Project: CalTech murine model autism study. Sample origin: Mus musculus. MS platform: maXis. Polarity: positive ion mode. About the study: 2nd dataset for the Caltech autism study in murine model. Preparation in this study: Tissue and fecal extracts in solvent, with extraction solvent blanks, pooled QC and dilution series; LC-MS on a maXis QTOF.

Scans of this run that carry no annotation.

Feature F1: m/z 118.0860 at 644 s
94.9345 (6)
118.0853 (100)

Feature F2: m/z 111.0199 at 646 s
99.0128 (58)
100.0086 (100)
106.0094 (42)

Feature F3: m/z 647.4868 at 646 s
113.9618 (2)
119.0848 (2)
152.0665 (2)
164.9223 (4)
222.9881 (3)
254.9583 (2)
272.2220 (2)
309.2095 (2)
335.2216 (7)
338.2375 (2)
391.2451 (6)
453.2772 (2)
473.3089 (2)
545.3235 (2)
600.2974 (2)
615.4879 (2)
644.4450 (2)
647.4850 (100)

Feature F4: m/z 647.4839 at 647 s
115.9658 (3)
117.9613 (3)
236.9343 (3)
254.9521 (4)
256.2680 (3)
262.2641 (2)
264.2664 (5)
293.1790 (3)
335.2260 (2)
391.1718 (3)
391.2462 (9)
471.4844 (3)
629.9718 (3)
632.6421 (3)
644.5244 (4)
645.4661 (2)
645.5409 (3)
647.4827 (100)

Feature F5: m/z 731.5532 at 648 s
124.9987 (3)
184.0727 (100)
185.0764 (8)
339.2887 (14)
340.2910 (4)
390.2759 (2)
392.2986 (4)
462.2967 (3)
587.5356 (2)
728.5563 (8)
729.5656 (3)

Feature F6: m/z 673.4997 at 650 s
142.9305 (3)
249.2624 (3)
286.2446 (3)
306.2889 (4)
313.2813 (5)
337.2690 (3)
364.2678 (5)
391.2487 (6)
435.2679 (3)
546.4332 (4)
577.4596 (3)
586.5542 (3)
661.0941 (4)
670.4831 (7)
670.8268 (4)
671.4886 (4)
671.8286 (3)
673.5019 (100)

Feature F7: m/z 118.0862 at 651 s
115.9286 (5)
118.0855 (100)

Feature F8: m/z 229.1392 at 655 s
126.0938 (7)
148.0846 (12)
160.0851 (6)
163.9483 (9)
163.9671 (7)
175.1440 (3)
181.9781 (15)
184.8820 (8)
200.1110 (5)
204.9906 (4)
212.1386 (5)
213.1221 (6)
229.1403 (100)

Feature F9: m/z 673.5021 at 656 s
101.0889 (1)
237.1040 (2)
313.2657 (1)
335.1458 (2)
335.2220 (4)
336.2281 (1)
339.2864 (2)
371.9836 (1)
417.2464 (2)
503.4377 (2)
531.4808 (2)
533.5011 (2)
598.4937 (2)
615.6757 (2)
620.3464 (1)
670.4580 (2)
671.4765 (5)
673.4999 (100)

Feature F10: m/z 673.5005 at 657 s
122.1034 (2)
184.8867 (2)
204.1531 (2)
209.0108 (2)
332.2137 (2)
333.1921 (2)
335.1754 (2)
335.2172 (4)
337.2413 (3)
339.3072 (2)
366.1271 (2)
393.2659 (2)
559.4065 (2)
590.0006 (2)
670.4608 (5)
670.6022 (2)
671.4713 (7)
673.5004 (100)

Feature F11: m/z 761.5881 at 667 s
79.0562 (2)
117.0673 (2)
125.0004 (3)
131.0838 (4)
184.0727 (100)
185.0753 (8)
239.2348 (3)
282.2764 (4)
313.2740 (4)
354.2802 (4)
385.2739 (4)
623.5024 (92)
624.5065 (31)
625.5086 (4)
758.5677 (13)
759.5787 (6)
759.6253 (4)
761.5914 (3)

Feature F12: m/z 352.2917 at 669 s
81.0690 (11)
83.0846 (11)
114.0817 (11)
124.9980 (23)
182.0279 (9)
184.0394 (11)
184.0726 (83)
201.9304 (13)
218.9186 (9)
224.1679 (9)
264.2282 (21)
264.2693 (100)
265.2726 (30)
343.2854 (32)
343.7831 (15)
344.2914 (12)
350.1868 (22)
350.2763 (18)

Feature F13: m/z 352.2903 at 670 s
75.0231 (7)
85.1027 (6)
104.9931 (7)
125.0008 (14)
149.1321 (5)
184.0729 (100)
185.0759 (9)
227.9692 (10)
239.2173 (5)
239.2393 (7)
246.0995 (5)
264.2694 (52)
335.1175 (8)
343.2970 (15)
343.7886 (20)
350.2158 (8)
350.2771 (19)
352.2917 (11)

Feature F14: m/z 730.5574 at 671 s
124.9995 (3)
184.0725 (100)
185.0778 (5)
307.2968 (2)
337.2768 (3)
339.2901 (25)
340.2924 (6)
365.3065 (2)
390.2749 (4)
392.2892 (4)
393.2957 (3)
462.3075 (2)
587.5049 (3)
589.5544 (6)
727.5345 (3)
728.4758 (2)
728.5592 (14)
730.5464 (20)

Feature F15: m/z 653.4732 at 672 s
105.0720 (6)
135.1186 (3)
149.1353 (3)
164.9137 (4)
264.2612 (3)
289.1388 (3)
307.1674 (3)
309.2785 (3)
317.2152 (9)
318.2199 (9)
338.2711 (4)
373.2338 (6)
375.2403 (3)
598.8011 (3)
650.1809 (5)
651.4625 (4)
651.5126 (4)
653.4719 (100)

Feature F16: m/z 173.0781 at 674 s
130.0595 (57)
131.0668 (8)
156.0965 (8)
173.0781 (100)

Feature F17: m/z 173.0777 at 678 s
114.0532 (8)
130.0586 (12)
133.9360 (6)
154.9675 (3)
169.9523 (4)
173.0764 (100)

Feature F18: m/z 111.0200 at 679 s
88.0042 (100)
97.0101 (95)
100.0131 (44)
102.9544 (23)
106.0118 (89)
107.0135 (42)
109.0176 (77)

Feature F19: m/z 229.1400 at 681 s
92.9759 (8)
118.9658 (6)
130.0666 (9)
147.0744 (8)
148.0863 (5)
181.0742 (7)
204.9962 (8)
211.0955 (11)
211.1281 (10)
212.1205 (8)
229.1405 (100)

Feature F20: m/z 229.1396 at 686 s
121.9695 (3)
141.9847 (3)
145.9544 (8)
150.0636 (4)
155.9977 (3)
158.9664 (5)
163.9655 (6)
164.9583 (3)
169.0937 (4)
182.8919 (3)
210.1138 (3)
212.1587 (7)
229.1415 (100)

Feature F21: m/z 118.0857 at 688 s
94.9431 (6)
118.0870 (100)

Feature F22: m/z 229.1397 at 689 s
119.9747 (4)
125.0671 (7)
132.0666 (6)
148.0738 (6)
153.1129 (6)
158.9588 (7)
164.9749 (10)
175.0927 (6)
181.9738 (6)
184.8920 (4)
186.9810 (4)
190.0951 (5)
211.1167 (6)
227.2837 (3)
229.1416 (100)

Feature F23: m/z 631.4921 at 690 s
134.9520 (1)
205.1861 (1)
228.1650 (1)
301.2160 (2)
313.2712 (2)
319.2195 (2)
336.2523 (1)
337.2648 (1)
338.2716 (1)
375.2505 (1)
376.2470 (1)
389.2808 (1)
592.6508 (1)
628.4698 (1)
629.3717 (1)
629.4708 (11)
629.5361 (3)
631.4895 (100)

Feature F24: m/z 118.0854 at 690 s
80.9373 (7)
118.0869 (100)

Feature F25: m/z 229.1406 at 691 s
129.9762 (7)
130.0887 (7)
130.9563 (9)
134.0847 (7)
135.9654 (7)
141.9823 (7)
142.9950 (8)
143.0598 (12)
149.0687 (8)
149.1025 (10)
156.0602 (10)
172.0870 (7)
181.9760 (14)
186.9788 (10)
189.1129 (20)
190.9072 (10)
191.0814 (7)
229.1404 (100)

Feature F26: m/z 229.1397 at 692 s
118.9645 (10)
128.0377 (7)
129.9709 (5)
145.9473 (6)
149.0684 (12)
174.0995 (7)
181.9734 (5)
184.8885 (7)
185.0995 (7)
188.9792 (5)
211.1270 (10)
229.1429 (100)

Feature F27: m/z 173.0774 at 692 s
97.0663 (9)
130.0629 (11)
130.1022 (5)
173.0785 (100)

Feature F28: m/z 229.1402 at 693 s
90.9762 (6)
119.9754 (9)
145.9521 (7)
149.0661 (5)
153.1273 (5)
162.9968 (4)
163.9589 (6)
165.9623 (6)
171.0811 (4)
171.1145 (8)
173.0695 (6)
184.0890 (5)
184.8429 (5)
185.0284 (3)
186.0989 (6)
204.9929 (4)
214.0506 (5)
229.1378 (100)

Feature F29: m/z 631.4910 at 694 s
123.0414 (1)
215.1430 (2)
225.0473 (2)
313.2691 (6)
319.2277 (4)
375.2393 (2)
376.2604 (2)
548.1117 (2)
560.4998 (1)
575.5007 (2)
585.5356 (2)
628.4569 (2)
628.4876 (3)
628.5262 (1)
629.0397 (2)
629.4163 (2)
629.4807 (18)
631.4924 (100)

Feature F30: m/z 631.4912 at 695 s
108.0899 (1)
151.1464 (2)
207.0313 (3)
225.0437 (2)
270.9845 (2)
313.2719 (2)
319.2240 (5)
338.2746 (2)
375.2505 (4)
430.3655 (2)
488.4181 (2)
610.4363 (1)
615.5187 (2)
622.2258 (2)
628.5258 (3)
629.4701 (14)
629.5474 (2)
631.4933 (100)

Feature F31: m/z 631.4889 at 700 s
286.0211 (2)
295.2184 (2)
299.0525 (2)
308.9520 (2)
317.2184 (5)
318.2137 (4)
355.0749 (3)
375.2492 (3)
628.4870 (2)
628.5394 (3)
629.3967 (5)
629.4744 (100)
631.4933 (100)

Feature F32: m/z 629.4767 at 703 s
80.9433 (1)
205.0875 (1)
225.0431 (1)
239.2280 (1)
293.1732 (1)
313.2770 (4)
317.2072 (7)
319.2182 (1)
335.2581 (2)
355.0652 (2)
358.2341 (1)
373.2310 (3)
445.1240 (1)
611.5526 (1)
625.5967 (1)
626.4122 (1)
627.5339 (3)
629.4758 (100)

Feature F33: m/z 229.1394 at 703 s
82.0273 (7)
90.9753 (5)
114.0536 (5)
119.9794 (7)
124.0864 (8)
163.9662 (4)
188.9753 (6)
189.1197 (5)
199.0967 (5)
199.1223 (5)
210.7671 (6)
211.1304 (12)
229.1393 (100)

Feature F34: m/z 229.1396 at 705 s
82.0682 (7)
90.9733 (4)
99.0071 (6)
118.9680 (5)
119.9753 (4)
143.9563 (5)
145.0709 (5)
156.1043 (5)
161.0029 (5)
163.9616 (8)
172.0820 (5)
184.8928 (12)
186.9857 (6)
187.9781 (5)
189.1143 (15)
190.9036 (4)
212.1602 (5)
229.1404 (100)

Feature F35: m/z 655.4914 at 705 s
260.8792 (2)
317.2087 (6)
319.2171 (3)
320.2320 (2)
321.2390 (4)
338.2855 (2)
339.2850 (4)
349.2337 (2)
373.2185 (3)
375.2566 (4)
515.8211 (2)
531.2513 (2)
574.9746 (2)
618.5215 (2)
618.9710 (2)
653.4025 (2)
653.4742 (2)
655.4899 (100)

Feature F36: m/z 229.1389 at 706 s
129.9687 (5)
142.0861 (6)
145.9516 (6)
147.9503 (7)
149.0712 (5)
153.1383 (8)
164.9574 (4)
168.0425 (7)
181.9762 (7)
184.8918 (3)
211.1260 (6)
229.1410 (100)

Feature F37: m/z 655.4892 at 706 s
125.0344 (1)
142.9380 (2)
145.0621 (1)
153.1224 (1)
204.0836 (1)
317.2111 (3)
318.2057 (3)
319.2127 (2)
340.2826 (2)
373.2408 (2)
615.5797 (2)
618.5242 (2)
639.1940 (2)
644.4079 (2)
652.9658 (1)
653.4799 (2)
653.5514 (2)
655.4904 (100)

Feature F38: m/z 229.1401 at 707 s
131.9687 (9)
145.9466 (7)
146.0814 (5)
147.0905 (7)
149.0704 (4)
162.1023 (6)
171.1082 (8)
186.9780 (5)
188.1124 (5)
201.1094 (4)
212.1331 (5)
213.0749 (5)
229.1416 (100)

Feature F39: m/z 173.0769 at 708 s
130.0591 (48)
158.0571 (9)
173.0798 (100)

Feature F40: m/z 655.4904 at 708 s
83.0851 (2)
123.1190 (1)
157.1200 (2)
190.9015 (1)
308.2433 (2)
313.1870 (2)
317.2102 (6)
319.2208 (3)
321.2417 (3)
391.2399 (2)
405.2870 (2)
457.7749 (2)
486.1056 (2)
652.5050 (3)
653.1048 (1)
653.4533 (3)
653.5097 (3)
655.4923 (100)

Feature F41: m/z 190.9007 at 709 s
107.0519 (100)
119.0510 (37)
125.0718 (54)
150.0795 (69)
162.0301 (74)
173.0737 (71)
174.0799 (34)

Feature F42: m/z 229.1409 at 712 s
77.9481 (7)
81.0337 (6)
123.1169 (4)
145.0747 (7)
145.9517 (10)
149.0921 (7)
155.0756 (7)
160.0983 (7)
163.9674 (5)
183.1691 (7)
184.2030 (5)
184.8903 (7)
189.0443 (10)
190.0949 (6)
211.1266 (14)
225.7816 (3)
229.1392 (100)

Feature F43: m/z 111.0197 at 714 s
88.0036 (74)
97.0090 (100)
97.0465 (20)
98.0099 (22)
101.0098 (17)
106.0119 (74)
107.0122 (19)
109.0162 (49)

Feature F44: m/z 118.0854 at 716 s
83.0667 (18)
98.9535 (7)
118.0878 (100)

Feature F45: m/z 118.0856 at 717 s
76.9311 (28)
118.0853 (100)

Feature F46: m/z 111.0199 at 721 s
88.0098 (29)
97.0097 (100)
100.0115 (23)
107.0122 (24)

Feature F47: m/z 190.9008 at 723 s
84.0442 (100)
107.0590 (38)
118.0921 (54)
123.0607 (39)
125.0693 (38)
146.0985 (36)
149.0817 (54)
149.9331 (49)
164.0810 (25)
174.0681 (28)
178.1329 (56)

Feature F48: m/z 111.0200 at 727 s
88.0030 (16)
89.0028 (13)
97.0083 (100)
99.9975 (21)
100.0130 (22)
106.0154 (46)
107.9040 (9)
109.0198 (7)
109.0533 (9)

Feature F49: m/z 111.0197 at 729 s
88.0049 (44)
89.0019 (12)
97.0095 (100)
98.0052 (23)
100.0116 (10)
106.0124 (25)
107.0117 (19)
109.0196 (22)
111.0205 (11)

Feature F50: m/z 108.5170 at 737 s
107.9459 (36)
108.0803 (100)

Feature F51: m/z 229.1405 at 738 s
119.9763 (2)
142.9853 (3)
145.9525 (5)
160.9671 (4)
163.9601 (11)
166.1006 (4)
181.9759 (4)
184.8819 (3)
187.9805 (4)
200.1013 (2)
200.9751 (2)
211.1354 (5)
214.1174 (3)
227.0959 (3)
229.1395 (100)

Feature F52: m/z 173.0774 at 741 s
113.0375 (7)
130.0590 (15)
131.0669 (7)
131.0827 (5)
157.0777 (7)
173.0797 (100)

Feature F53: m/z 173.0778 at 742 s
85.0754 (1)
101.0658 (1)
114.0899 (1)
130.0596 (22)
131.0616 (2)
131.0805 (2)
133.9358 (1)
146.0887 (1)
149.9951 (1)
151.9381 (1)
169.9243 (1)
173.0773 (100)

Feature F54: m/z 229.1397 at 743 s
90.9787 (5)
114.9483 (4)
118.9663 (5)
119.9726 (8)
131.0584 (3)
138.9734 (4)
140.9904 (3)
145.9548 (5)
158.9602 (3)
163.9631 (8)
184.8868 (3)
186.9772 (7)
187.9853 (3)
188.9778 (4)
189.1111 (10)
204.9997 (4)
229.1407 (100)

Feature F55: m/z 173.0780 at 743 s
130.0610 (22)
130.1565 (4)
133.9328 (2)
173.0782 (100)

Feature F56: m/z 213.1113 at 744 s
116.9822 (6)
130.0852 (14)
153.0885 (7)
177.0585 (8)
184.0843 (6)
213.1136 (100)

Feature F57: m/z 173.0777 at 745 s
114.0373 (5)
130.0608 (13)
132.0616 (5)
133.9191 (2)
135.9310 (6)
155.0455 (4)
173.0778 (100)

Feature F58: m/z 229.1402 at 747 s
91.9810 (3)
116.9473 (4)
119.9749 (12)
123.0939 (4)
130.0827 (3)
148.0879 (5)
149.0638 (3)
149.0924 (3)
163.0002 (3)
184.9995 (2)
186.9839 (11)
190.0936 (3)
211.1270 (5)
229.1402 (100)

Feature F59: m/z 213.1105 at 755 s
130.0886 (8)
145.0456 (6)
148.0762 (8)
170.1493 (12)
213.1120 (100)

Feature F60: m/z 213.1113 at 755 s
130.0906 (10)
131.9308 (7)
132.0522 (7)
142.0852 (4)
154.1070 (6)
172.0645 (7)
173.0947 (7)
186.1024 (11)
194.1331 (7)
213.1117 (100)

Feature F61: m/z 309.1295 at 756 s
137.1317 (9)
158.9509 (7)
194.0809 (8)
200.1300 (7)
211.0618 (7)
243.1185 (8)
264.1413 (8)
269.0053 (9)
288.8580 (6)
291.0837 (6)
307.1119 (4)
309.1313 (100)

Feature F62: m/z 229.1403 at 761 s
90.9788 (3)
119.9721 (8)
129.9691 (3)
141.9786 (3)
145.9530 (7)
146.0414 (4)
148.0907 (3)
149.0737 (6)
161.0211 (4)
162.9962 (6)
163.9270 (4)
163.9675 (4)
181.9789 (7)
186.9815 (18)
187.0626 (3)
187.9732 (4)
210.0109 (4)
229.1399 (100)

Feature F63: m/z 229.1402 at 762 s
119.9757 (6)
142.9903 (5)
143.9748 (2)
145.9539 (6)
148.0758 (2)
161.1097 (2)
163.9651 (11)
164.9202 (2)
164.9720 (2)
165.9614 (2)
183.9728 (2)
186.9787 (5)
187.1198 (2)
187.9801 (2)
190.1145 (2)
203.1605 (2)
211.1220 (2)
229.1413 (100)

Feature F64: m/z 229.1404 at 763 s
101.0725 (3)
119.9734 (10)
136.9530 (3)
145.9537 (5)
147.9573 (2)
149.0667 (3)
159.9672 (3)
160.9644 (3)
163.9679 (2)
181.9765 (3)
186.9793 (11)
187.9744 (2)
189.0544 (5)
200.1016 (3)
211.1126 (3)
212.1302 (3)
229.1406 (100)

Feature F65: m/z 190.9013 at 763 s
84.0428 (87)
104.0096 (78)
124.0851 (51)
125.0771 (100)
148.0893 (93)
149.9494 (36)
151.1093 (42)
158.0952 (65)
167.9589 (35)
176.0988 (51)

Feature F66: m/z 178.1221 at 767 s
119.0524 (8)
121.0764 (8)
137.0297 (5)
137.0970 (7)
151.0979 (7)
178.1197 (100)

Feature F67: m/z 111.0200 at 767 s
87.0066 (48)
88.0031 (65)
97.0095 (100)
106.0173 (51)
107.0128 (32)
109.0190 (94)

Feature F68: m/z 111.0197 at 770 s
88.0051 (22)
96.0093 (19)
97.0098 (100)
106.0149 (62)
109.0192 (21)
111.0214 (23)

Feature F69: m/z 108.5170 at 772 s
108.0533 (100)
108.0848 (43)
108.1304 (45)
108.1833 (27)

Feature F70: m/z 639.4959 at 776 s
101.0691 (45)
102.0759 (9)
133.9711 (4)
228.8766 (5)
252.0974 (5)
282.2777 (8)
283.2537 (4)
311.2877 (7)
359.2464 (7)
482.5327 (5)
482.5519 (5)
483.5317 (6)
493.5552 (5)
636.6403 (6)
637.1368 (5)
637.3980 (6)
637.7020 (7)
639.4946 (100)

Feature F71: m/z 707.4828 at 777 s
90.9767 (2)
137.1008 (3)
184.0733 (24)
185.0750 (6)
191.1333 (2)
419.2709 (3)
502.3668 (2)
639.4943 (100)
640.4053 (3)
640.4943 (32)
641.4951 (14)
704.3954 (2)
704.4825 (3)
704.5692 (5)
705.4641 (3)
705.5046 (2)
705.5699 (3)
707.4737 (8)

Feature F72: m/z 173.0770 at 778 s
130.0611 (23)
133.9264 (5)
151.9438 (6)
173.0769 (100)

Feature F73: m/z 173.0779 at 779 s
87.0909 (7)
130.0618 (25)
145.0717 (5)
148.0806 (8)
173.0766 (100)

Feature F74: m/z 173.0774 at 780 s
126.1020 (6)
128.1065 (6)
130.0622 (16)
173.0786 (100)
